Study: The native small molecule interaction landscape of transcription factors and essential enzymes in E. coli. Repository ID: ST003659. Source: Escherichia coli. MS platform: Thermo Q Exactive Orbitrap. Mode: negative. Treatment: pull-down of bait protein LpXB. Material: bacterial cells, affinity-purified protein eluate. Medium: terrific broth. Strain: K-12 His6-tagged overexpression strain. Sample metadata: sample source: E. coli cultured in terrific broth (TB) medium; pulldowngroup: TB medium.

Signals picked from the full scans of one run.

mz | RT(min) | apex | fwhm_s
481.283 | 8.94 | 2.9e5 | 43
376.260 | 8.94 | 2.8e5 | 31
794.571 | 8.94 | 2.0e5 | 56
523.239 | 8.94 | 1.9e5 | 63
717.569 | 8.94 | 1.8e5 | 31
445.241 | 8.94 | 1.8e5 | 63
140.985 | 8.95 | 9.5e5 | 76
734.506 | 8.99 | 2.5e5 | 6
581.371 | 9.01 | 2.8e5 | 8
568.363 | 9.01 | 2.7e5 | 6
375.257 | 9.05 | 1.0e6 | 42
793.568 | 9.05 | 3.8e5 | 34
392.291 | 9.05 | 1.8e5 | 70
378.276 | 9.07 | 1.9e6 | 67
773.534 | 9.09 | 1.7e7 | 5
747.518 | 9.09 | 1.4e7 | 5
721.502 | 9.09 | 2.3e6 | 5
873.458 | 9.09 | 2.9e5 | 5
1039.688 | 9.09 | 1.9e5 | 6
250.144 | 9.11 | 3.2e5 | 5
453.270 | 9.13 | 1.1e6 | 58
511.258 | 9.22 | 8.6e5 | 66
761.533 | 9.24 | 3.3e5 | 5
435.260 | 9.38 | 8.0e5 | 44
265.035 | 9.38 | 2.1e5 | 38
801.565 | 9.44 | 3.2e5 | 5
265.262 | 9.44 | 2.1e5 | 74
775.549 | 9.46 | 6.4e5 | 5
825.107 | 9.48 | 4.4e5 | 5
595.387 | 9.48 | 2.0e5 | 14
242.176 | 9.48 | 1.9e5 | 7
582.380 | 9.51 | 2.3e5 | 14
367.358 | 9.65 | 4.2e5 | 9
527.322 | 9.74 | 2.2e5 | 10
